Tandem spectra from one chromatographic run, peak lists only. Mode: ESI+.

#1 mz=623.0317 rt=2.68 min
125.9911: 4.1
245.9344: 3.4
247.9357: 3.2
269.9371: 5.4
287.9435: 3.4
289.9423: 8.5
290.9282: 3.8
291.9381: 5.0
329.9506: 4.0
331.9533: 13.8
333.9486: 4.0
349.9596: 3.6
351.9619: 10.0
352.9422: 3.4
353.9539: 5.6
371.9656: 4.7
373.9630: 5.2
393.9703: 23.9
395.9655: 5.7
413.9789: 14.7
415.9730: 12.0
416.9603: 4.2
455.9884: 22.1
457.9803: 7.1
475.9948: 26.2
477.9886: 41.7
478.9832: 5.3
540.0072: 100.0
541.0090: 11.0
558.0150: 30.0
559.0210: 3.2
623.0308: 94.2

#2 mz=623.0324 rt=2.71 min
125.9909: 4.6
245.9378: 3.3
287.9452: 5.5
289.9452: 6.7
290.9268: 4.3
291.9344: 4.6
329.9583: 4.9
331.9521: 11.9
333.9457: 5.0
349.9623: 3.8
351.9581: 7.8
352.9472: 4.5
353.9497: 4.6
373.9666: 6.4
391.9764: 4.0
393.9701: 24.7
395.9641: 5.2
413.9746: 15.9
415.9720: 14.5
455.9855: 20.1
457.9894: 7.0
475.9933: 25.9
477.9894: 40.0
478.9798: 4.9
540.0060: 100.0
541.0121: 13.7
558.0153: 34.0
602.0237: 3.4
623.0283: 97.2

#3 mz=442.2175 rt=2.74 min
104.1075: 22.1
105.0631: 2.6
105.0997: 2.6
125.0017: 8.5
133.0284: 3.1
138.0509: 2.5
139.0701: 3.2
140.0654: 2.5
145.0603: 10.1
153.0652: 5.5
163.0017: 2.6
166.0833: 4.0
167.1077: 3.0
172.1274: 2.5
181.1097: 2.9
183.9823: 2.8
184.0701: 100.0
185.0779: 7.8
186.0775: 2.5
199.0732: 5.4
238.9799: 2.6
240.0930: 2.6
259.1422: 4.8
292.1534: 2.4
317.0800: 2.8
333.1128: 2.6
442.2142: 8.6

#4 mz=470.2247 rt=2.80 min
104.1074: 17.7
124.9800: 2.4
124.9988: 3.3
184.0213: 2.4
184.0722: 100.0
185.0776: 3.8
238.0558: 2.6
251.0690: 2.6
270.0446: 2.1
409.2098: 2.2
427.2181: 3.7
453.1918: 10.6
454.1962: 2.9

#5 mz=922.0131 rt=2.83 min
104.1042: 12.0
184.0714: 5.6
301.0378: 2.7
301.0658: 4.0
413.2340: 2.4
449.0530: 2.5
466.1557: 3.0
470.2296: 2.9
922.0186: 100.0

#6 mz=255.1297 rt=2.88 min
97.0277: 3.5
97.0639: 5.5
104.1068: 21.0
124.9958: 5.8
153.0267: 8.0
166.0626: 4.3
167.0496: 3.4
171.1100: 5.7
178.1604: 3.7
181.0242: 11.4
183.1140: 3.5
184.0726: 100.0
185.0785: 11.7
189.0408: 14.9
190.9537: 4.7
193.1279: 4.4
195.0801: 5.7
195.1063: 8.5
201.0301: 7.7
206.1749: 3.7
207.0554: 6.0
209.0458: 11.5
212.0438: 3.4
216.9730: 4.4
217.0712: 7.4
227.0582: 14.3
233.0719: 4.3
240.0955: 77.6
241.0863: 6.3
245.0706: 77.2
246.0709: 13.5
249.0675: 4.0
253.1864: 3.5

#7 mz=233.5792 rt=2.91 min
98.9815: 4.5
104.1065: 7.8
107.0489: 4.0
124.9978: 32.1
150.0516: 3.3
153.0266: 3.3
165.0179: 3.1
167.0285: 3.0
169.0240: 3.2
171.0312: 9.6
172.9535: 4.4
173.0101: 3.0
180.9575: 3.1
181.0266: 22.3
184.0732: 100.0
185.0791: 7.0
187.0286: 3.4
189.0440: 43.9
190.0459: 4.2
190.9306: 3.4
190.9663: 15.1
198.9688: 3.3
201.0380: 9.0
203.0518: 3.7
207.0514: 8.9
209.0168: 3.5
209.0511: 20.3
211.0279: 4.1
215.0577: 10.3
216.9789: 8.8
217.0642: 8.1
223.0733: 3.1
225.0369: 3.4
225.0569: 3.1
227.0576: 38.8
228.0652: 5.6

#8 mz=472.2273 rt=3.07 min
104.1044: 17.9
115.0351: 5.8
135.1148: 7.2
156.0642: 5.7
166.0376: 6.4
168.0327: 6.8
184.0125: 7.2
184.0379: 7.7
184.0717: 100.0
185.0730: 16.2
186.0503: 5.7
187.1236: 6.3
195.0858: 6.3
205.0940: 6.1
216.0750: 5.8
229.0402: 5.7
239.1014: 6.6
241.0988: 5.7
255.1137: 8.2
262.0827: 5.4
263.0961: 5.9
265.0372: 6.7
285.0341: 6.0
289.1083: 7.4
301.1452: 9.2
309.0493: 5.4
339.2224: 7.8
347.1607: 5.7
391.0921: 7.1
413.2638: 14.6
472.2294: 8.9

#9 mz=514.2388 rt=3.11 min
104.1062: 14.1
105.1086: 3.0
124.9984: 5.3
184.0731: 100.0
185.0765: 4.0
496.2361: 2.3
514.2433: 10.4

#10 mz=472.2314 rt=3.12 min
98.9644: 2.1
104.1063: 18.6
109.0996: 2.1
124.9983: 5.3
137.0341: 2.3
173.0891: 2.0
184.0729: 100.0
185.0717: 9.0
203.0709: 3.9
233.0586: 2.9
253.1097: 2.9
257.0916: 3.2
258.1112: 2.5
289.1660: 3.7
314.0905: 2.9
397.1646: 2.1
413.2550: 3.4
414.2698: 2.9
454.1438: 2.0
454.2233: 4.7

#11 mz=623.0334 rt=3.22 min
184.0736: 3.2
204.9726: 4.5
245.9395: 3.0
269.9383: 5.6
274.9282: 3.3
287.9448: 5.1
289.9444: 7.6
290.9263: 5.5
291.9370: 3.3
311.9458: 4.5
329.9559: 3.6
331.9518: 13.2
333.9501: 3.9
349.9650: 4.2
351.9608: 10.5
352.9402: 3.8
353.9532: 5.0
371.9656: 3.4
373.9575: 3.2
391.9753: 3.8
393.9691: 23.1
395.9662: 3.9
413.9801: 14.9
415.9704: 13.5
455.9867: 20.6
457.9802: 5.8
475.9937: 22.1
476.9968: 3.6
477.9891: 37.4
478.9955: 4.4
540.0059: 100.0
541.0063: 12.2
542.0152: 3.7
558.0168: 32.3
559.0239: 5.4
623.0331: 89.0

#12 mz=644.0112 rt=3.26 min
104.1058: 10.0
125.0017: 9.0
184.0701: 37.8
193.0899: 7.5
196.0919: 5.3
210.1069: 9.0
215.0452: 5.5
230.1365: 6.5
236.0896: 27.0
253.0662: 10.4
253.1101: 100.0
254.1251: 12.3
282.0602: 5.2
302.1399: 6.1
305.1115: 5.7
338.0414: 5.3
502.2740: 5.8
546.3054: 5.4
583.1442: 5.9
586.1192: 5.2
602.0125: 7.0
642.2872: 5.2
644.0032: 11.4

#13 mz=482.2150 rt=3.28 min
104.1062: 15.4
104.1275: 2.2
107.0498: 2.2
124.9976: 6.2
149.0373: 2.6
157.0613: 2.9
161.0821: 2.4
163.1046: 2.2
179.0887: 2.2
184.0735: 100.0
185.0750: 3.5
187.1435: 2.3
189.1588: 2.1
193.0786: 2.0
236.0940: 3.6
251.1419: 2.1
253.0374: 2.3
253.0636: 2.4
253.1144: 12.2
267.1200: 2.5
269.2352: 2.7
283.1613: 2.7
287.2292: 3.0
299.1331: 2.1
301.1396: 2.1
304.1034: 2.0

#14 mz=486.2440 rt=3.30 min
104.1090: 21.3
124.9635: 2.3
124.9982: 6.0
135.1222: 2.3
161.0925: 2.2
184.0730: 100.0
185.0719: 9.4
191.1078: 2.1
258.0786: 2.7
258.1143: 2.2
303.1781: 2.5
305.1022: 2.3
305.1340: 4.6
429.1316: 10.5

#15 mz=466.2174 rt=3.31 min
104.1077: 16.7
124.9982: 4.2
146.9838: 2.7
163.1126: 4.4
184.0735: 100.0
185.0775: 6.7
227.1290: 5.5
258.1092: 3.9
259.1581: 2.3
281.1338: 9.6
282.1401: 2.1
405.1282: 2.2
448.2070: 2.3
466.2154: 10.1

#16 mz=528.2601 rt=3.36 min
104.1061: 23.5
119.0841: 7.6
126.0247: 15.2
140.0682: 9.2
155.0820: 7.7
159.1094: 10.3
172.0498: 9.5
184.0727: 100.0
185.0754: 10.3
197.1398: 7.3
208.0630: 18.0
209.1281: 10.6
223.1209: 7.1
229.1230: 7.5
231.1399: 7.0
239.1087: 8.8
265.1660: 7.3
279.2019: 6.9
295.1542: 7.5
303.2083: 7.4
321.1940: 10.6
321.2236: 18.8
331.1368: 9.5
331.2119: 11.7
342.2165: 7.8
349.1705: 15.0
349.2193: 22.9
350.2229: 8.8
351.2196: 11.0
367.2327: 12.0
385.2218: 11.0
474.2275: 7.4
483.2297: 7.6
492.2451: 8.5
508.2383: 7.9
510.2295: 12.9

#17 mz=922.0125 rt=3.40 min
104.0901: 6.9
104.1049: 10.4
184.0693: 8.1
217.1374: 4.1
265.0595: 4.6
297.1517: 4.2
305.1515: 4.0
335.0886: 3.9
371.0946: 3.7
404.1470: 3.8
405.1115: 5.9
442.2230: 10.6
451.2128: 4.1
464.2076: 13.3
477.2411: 4.1
608.3223: 3.7
677.9831: 5.0
724.1356: 3.7
789.9561: 3.6
816.9141: 4.2
922.0114: 100.0

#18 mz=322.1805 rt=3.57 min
97.0312: 2.4
102.0448: 2.4
104.1089: 25.2
105.1114: 5.4
110.0924: 2.4
114.0666: 2.3
118.0473: 13.3
119.0900: 2.6
123.1180: 4.4
124.9987: 10.9
133.0618: 2.4
167.1028: 2.1
170.0468: 2.5
173.1333: 3.0
178.1228: 2.3
181.0988: 2.2
184.0217: 2.6
184.0741: 100.0
185.0783: 3.8
187.1202: 2.4
192.0767: 2.2
193.1116: 2.2
198.1496: 2.2
200.1311: 2.7
201.1488: 2.7
227.1384: 2.9
229.1405: 3.5
233.0580: 2.5
245.1869: 2.3
249.1169: 2.2
253.0189: 2.1
258.1056: 5.1
267.1685: 3.1
289.1172: 2.4

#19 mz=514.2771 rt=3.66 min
104.1061: 15.9
126.0244: 27.4
143.0849: 9.9
157.0988: 7.6
171.1145: 7.4
184.0735: 100.0
185.0782: 8.1
185.1345: 12.6
189.1281: 12.9
195.1227: 7.4
199.1481: 22.1
203.1402: 8.7
208.0665: 8.9
209.1237: 11.1
211.1524: 17.3
213.1646: 7.5
223.1519: 10.2
227.1451: 15.4
235.1379: 9.7
237.1420: 9.4
238.1541: 9.7
241.1591: 10.9
258.1138: 8.2
319.2375: 8.5
320.2453: 8.3
323.1981: 7.9
333.2191: 15.7
335.1931: 7.5
335.2469: 11.0
337.2439: 13.3
351.2309: 9.5
394.1505: 9.9
460.2326: 10.0
462.2404: 7.8
476.2426: 12.6
478.2372: 8.2

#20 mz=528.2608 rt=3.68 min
104.1079: 23.2
126.0237: 27.7
145.1036: 15.0
163.1150: 16.0
184.0735: 79.9
185.1286: 16.6
197.1302: 18.0
199.1479: 15.8
203.1051: 15.7
208.0662: 50.3
209.1239: 16.7
213.1290: 21.9
223.1424: 15.1
227.1422: 21.3
239.1528: 22.1
241.1208: 58.3
251.1362: 14.8
267.1406: 25.3
267.1712: 15.3
277.1904: 16.0
293.1602: 16.1
297.1284: 27.8
303.2094: 45.9
315.2112: 18.9
321.2177: 39.9
323.2352: 24.5
333.2180: 29.5
339.2320: 16.6
349.2111: 100.0
350.2109: 29.9
351.1915: 15.1
351.2325: 45.8
367.2220: 49.6
368.2366: 18.7
385.2348: 15.0
476.2398: 22.9

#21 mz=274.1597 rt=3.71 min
98.9832: 4.3
104.1049: 29.9
105.1091: 5.2
119.0848: 3.3
122.0612: 5.2
124.9731: 4.4
124.9964: 21.7
131.0861: 3.0
136.0647: 2.6
149.1316: 2.6
150.0879: 3.5
155.0068: 4.3
160.1076: 2.3
175.0528: 2.1
177.1169: 2.0
178.1298: 4.3
179.1287: 12.0
180.1259: 3.9
181.0777: 2.5
183.1060: 2.1
184.0122: 2.5
184.0721: 100.0
185.0765: 6.3
191.0670: 3.1
192.1406: 5.2
208.1763: 2.6
216.1686: 2.2
220.1672: 18.8
221.1646: 3.1
223.1330: 2.8
232.1705: 2.4
245.0699: 2.9
262.1628: 3.7
262.2173: 27.2
263.2289: 2.8
272.2059: 3.6

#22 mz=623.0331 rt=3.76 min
125.9868: 3.4
184.0741: 13.5
269.9388: 5.5
287.9462: 6.8
289.9459: 10.5
290.9265: 6.3
291.9366: 4.7
309.9520: 5.0
311.9495: 5.0
331.9523: 12.8
333.9469: 4.0
349.9614: 4.1
351.9586: 12.1
352.9447: 4.6
353.9567: 6.0
373.9669: 4.1
391.9813: 3.5
393.9708: 23.8
395.9678: 5.3
413.9757: 13.9
415.9717: 15.3
416.9592: 3.4
455.9855: 23.5
457.9835: 6.7
475.9907: 19.6
477.9900: 41.0
478.9759: 6.0
540.0062: 96.3
541.0106: 11.1
558.0178: 33.0
559.0175: 4.5
623.0345: 100.0

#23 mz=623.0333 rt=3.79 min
125.9901: 3.5
184.0717: 12.1
269.9366: 3.8
287.9460: 4.2
289.9422: 5.2
290.9290: 3.9
291.9413: 4.2
309.9545: 4.0
331.9512: 11.3
333.9502: 5.0
349.9616: 3.7
351.9620: 9.2
353.9548: 4.3
373.9659: 3.3
393.9721: 21.8
395.9679: 4.0
411.9750: 3.5
413.9717: 11.8
415.9723: 13.3
455.9858: 20.0
457.9851: 6.5
475.9946: 19.7
477.9902: 37.0
478.9769: 5.1
540.0042: 99.8
541.0065: 11.4
558.0145: 26.6
559.0165: 4.5
623.0319: 100.0

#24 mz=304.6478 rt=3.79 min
104.1087: 28.1
109.0623: 5.9
109.0962: 7.0
119.0845: 12.9
124.9945: 9.9
126.0066: 5.8
135.0597: 5.7
135.1241: 9.1
139.1129: 5.8
157.0979: 7.6
161.1022: 5.8
175.1519: 8.7
180.9529: 5.8
181.0243: 10.6
184.0728: 100.0
185.0774: 5.9
193.1186: 13.5
199.9875: 10.7
203.1480: 7.0
207.1538: 9.6
208.0456: 7.0
210.1459: 7.4
211.1305: 14.0
216.9666: 6.5
231.2054: 15.6
235.1426: 13.9
236.1585: 6.1
240.0999: 32.8
245.0706: 11.4
247.0782: 24.1
251.1688: 6.5
253.1472: 5.6
258.1000: 8.2
261.1004: 7.4
267.0982: 5.9
269.0989: 10.2

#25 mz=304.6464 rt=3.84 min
95.0848: 4.3
104.1081: 24.4
109.1008: 5.1
125.0016: 13.3
136.9286: 4.6
145.1038: 4.4
181.0271: 12.9
184.0727: 100.0
184.1275: 3.6
185.0777: 8.2
190.9632: 9.4
192.9619: 4.5
197.0822: 4.5
198.9579: 6.2
211.0639: 6.8
215.0926: 13.5
216.1014: 4.0
216.9445: 3.9
216.9797: 36.0
217.0740: 3.7
228.9784: 10.8
229.0762: 6.9
231.0977: 4.2
238.1053: 3.9
240.0132: 3.6
240.0407: 5.0
240.1004: 42.1
245.0721: 7.8
247.0857: 11.0
251.0859: 4.0
255.0857: 6.2
258.0375: 8.7
269.1057: 15.6
273.0030: 3.7
287.1183: 24.1
288.1257: 5.5

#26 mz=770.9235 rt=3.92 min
317.2249: 2.6
335.2361: 18.2
336.2392: 5.1
353.2470: 7.3
354.2527: 2.0
371.2558: 3.1
378.1735: 2.3
460.2507: 29.4
461.2543: 9.3
462.2526: 2.9
478.2607: 56.0
479.2651: 15.6
480.2628: 4.6
496.2710: 100.0
497.2743: 30.4
498.2740: 9.3
514.2819: 48.0
515.2848: 14.6
516.2847: 4.8

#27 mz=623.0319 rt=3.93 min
125.9920: 4.9
184.0754: 3.9
269.9387: 4.7
287.9474: 4.0
289.9417: 6.2
290.9279: 4.1
291.9363: 3.7
331.9546: 10.6
333.9511: 3.9
351.9580: 9.1
353.9559: 4.1
373.9647: 4.5
393.9692: 21.5
395.9671: 4.7
413.9770: 15.3
415.9727: 13.5
455.9875: 19.8
457.9821: 7.0
475.9932: 23.4
477.9884: 38.9
478.9867: 4.8
540.0060: 96.4
541.0097: 12.7
558.0155: 33.7
559.0182: 4.6
623.0316: 100.0

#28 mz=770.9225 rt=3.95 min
317.2250: 2.7
335.2339: 18.3
336.2400: 4.7
353.2457: 11.0
354.2515: 2.9
371.2574: 3.0
378.1719: 2.9
460.2506: 25.7
461.2539: 8.7
462.2544: 2.4
478.2605: 55.3
479.2654: 16.0
480.2606: 5.7
496.2708: 100.0
497.2755: 30.9
498.2753: 10.4
499.2728: 2.3
514.2813: 53.8
515.2857: 17.5
516.2812: 5.1

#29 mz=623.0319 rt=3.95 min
184.0734: 7.0
287.9456: 4.0
289.9433: 5.1
290.9265: 3.7
329.9575: 4.9
331.9530: 11.8
351.9565: 6.8
353.9582: 3.9
373.9599: 3.9
393.9707: 18.3
395.9674: 4.4
413.9761: 13.4
415.9711: 12.3
455.9876: 18.9
457.9819: 5.3
475.9936: 18.9
477.9887: 37.8
478.9808: 4.2
540.0066: 95.5
541.0069: 10.5
558.0180: 31.9
559.0217: 3.7
623.0319: 100.0

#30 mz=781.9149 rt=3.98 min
126.0259: 6.0
184.0725: 13.2
335.2329: 19.0
337.2372: 10.8
353.2475: 9.2
411.2465: 12.8
460.2491: 40.7
461.2455: 15.6
462.2674: 100.0
463.2766: 28.1
464.2782: 23.2
478.1814: 8.0
478.2620: 68.8
479.2651: 22.3
480.2727: 46.1
481.2480: 7.2
481.2821: 11.7
496.2692: 39.1
497.2664: 14.5
498.2864: 37.5
499.2806: 7.7
500.2384: 11.1
502.2540: 8.6
512.2648: 6.9
514.2858: 25.0
515.2810: 9.5
516.2887: 11.4
518.2469: 14.6
520.2689: 10.7
536.2641: 94.9
537.2689: 54.4
538.2789: 41.1
539.2906: 11.4
540.2686: 6.2
552.2292: 19.4
553.2319: 12.3

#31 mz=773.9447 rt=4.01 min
319.2413: 2.5
337.2510: 15.1
338.2554: 3.9
462.2655: 100.0
463.2690: 30.3
464.2674: 8.7
480.2758: 43.3
481.2802: 13.3
482.2782: 4.0
498.2861: 29.3
499.2906: 8.6
500.2902: 2.6
516.2973: 11.4
517.3006: 3.5

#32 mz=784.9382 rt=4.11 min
126.0217: 2.1
148.0001: 2.6
208.0618: 2.7
319.2423: 3.0
337.2471: 15.0
338.2565: 4.2
395.2509: 5.0
413.2666: 8.4
414.2632: 2.7
462.2659: 85.0
463.2698: 25.1
464.2660: 7.3
480.2762: 42.4
481.2799: 10.7
482.2824: 2.6
484.2484: 3.8
498.2894: 22.7
499.2944: 6.7
500.2678: 2.6
502.2583: 10.8
503.2610: 2.2
516.2963: 8.6
517.2966: 2.7
520.2695: 21.1
521.2744: 8.8
522.2770: 3.6
538.2791: 100.0
539.2823: 28.1
540.2869: 9.6
541.2891: 2.8

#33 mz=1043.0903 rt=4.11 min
337.2507: 6.0
338.2475: 2.1
413.2632: 2.1
462.2663: 64.8
463.2709: 21.4
464.2614: 4.2
480.2774: 72.5
481.2823: 19.7
482.2768: 5.8
498.2880: 72.7
499.2853: 21.7
500.2866: 6.7
516.2974: 45.4
517.3032: 17.0
518.2958: 5.1
520.2715: 7.3
521.2731: 2.5
533.3265: 4.2
538.2802: 100.0
539.2828: 29.5
540.2820: 9.9
541.2772: 3.5
1013.5782: 2.5
1013.6121: 2.5
1014.5911: 2.6
1031.6001: 51.9
1032.5968: 30.5
1033.5981: 17.4
1034.5287: 2.5
1034.5986: 6.2
1035.5886: 3.2

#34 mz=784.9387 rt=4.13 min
319.2364: 3.4
337.2503: 14.1
338.2554: 3.1
395.2551: 3.2
413.2645: 8.2
414.2671: 2.6
462.2660: 78.8
463.2685: 26.0
464.2704: 6.5
480.2014: 3.2
480.2757: 38.0
481.2801: 10.1
482.2637: 3.5
484.2429: 3.9
485.2581: 2.0
498.2842: 22.6
499.2909: 6.4
500.2889: 2.9
502.2596: 9.7
503.2656: 3.3
516.2991: 6.9
518.3015: 2.1
520.2710: 20.5
521.2685: 5.3
538.2798: 100.0
539.2802: 26.3
540.2769: 7.7

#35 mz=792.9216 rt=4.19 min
319.2385: 5.7
337.2503: 20.0
338.2558: 6.4
352.1434: 3.0
413.2746: 2.0
462.2668: 100.0
463.2693: 30.7
464.2658: 9.2
465.2707: 3.0
480.2767: 31.6
481.2822: 10.3
482.2849: 3.2
498.2200: 2.4
498.2909: 15.3
499.2906: 6.3
500.2080: 10.3
500.3020: 2.4
501.2242: 2.3
502.2628: 3.7
516.2982: 9.1
517.2559: 2.0
517.2952: 2.7
518.2164: 3.2
520.2417: 3.5
520.2743: 5.2
521.2726: 2.0
538.2803: 29.7
539.2797: 6.8
540.2828: 3.7
554.2124: 2.8
554.2494: 5.3
560.2682: 5.0
561.2633: 2.1

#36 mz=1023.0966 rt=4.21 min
337.2528: 5.4
462.1418: 2.5
462.2655: 94.6
463.1714: 2.0
463.2693: 28.2
464.2156: 2.5
464.2676: 6.9
465.2784: 2.5
480.2757: 86.5
481.2804: 26.2
482.2793: 7.4
498.2880: 100.0
499.2884: 33.8
500.2879: 9.9
501.2916: 2.5
516.2989: 61.9
517.3011: 19.0
518.3049: 6.7
1013.5762: 18.5
1014.5909: 12.4
1015.5834: 5.6
1016.5991: 3.3

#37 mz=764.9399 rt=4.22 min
319.2421: 2.7
337.2519: 17.5
338.2550: 4.7
462.2664: 100.0
463.2709: 31.7
464.2675: 11.0
465.2633: 2.2
480.1664: 2.2
480.2748: 39.9
481.2801: 13.3
482.2747: 4.8
498.2870: 24.6
499.2899: 8.3
500.2915: 2.4
516.2989: 7.5
517.3040: 2.5

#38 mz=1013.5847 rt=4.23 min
319.2425: 3.8
337.2499: 17.3
338.2527: 5.2
462.2659: 100.0
463.2696: 28.5
464.2646: 8.5
480.2766: 39.9
481.2797: 11.0
482.2808: 2.5
498.2894: 19.6
499.2921: 5.3
516.2983: 5.6

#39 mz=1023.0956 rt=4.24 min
337.2505: 5.3
462.2651: 89.8
463.2107: 4.3
463.2701: 27.5
464.2674: 8.0
465.2677: 2.3
480.2766: 78.0
481.2776: 22.8
482.2747: 7.8
498.1593: 2.7
498.2866: 100.0
499.2900: 29.3
500.2912: 9.4
501.2965: 3.1
516.2991: 57.1
517.3003: 15.2
518.2932: 4.7
1013.4566: 2.2
1013.5867: 19.6
1014.5895: 13.5
1015.5955: 6.1
1016.5754: 3.0

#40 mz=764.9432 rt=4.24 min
319.2375: 3.7
337.2502: 15.6
338.2557: 5.2
462.2657: 100.0
463.2691: 28.8
464.2686: 10.8
465.2696: 2.2
480.2766: 44.4
481.2810: 12.9
482.2762: 3.4
498.2867: 24.3
499.2881: 7.6
500.2903: 2.5
516.2988: 7.7
517.3047: 2.1

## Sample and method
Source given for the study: animalia
Acquired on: maXis
Preparation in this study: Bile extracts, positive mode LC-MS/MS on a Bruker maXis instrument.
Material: bile
Method: positive mode LC-MS/MS, maXis
Data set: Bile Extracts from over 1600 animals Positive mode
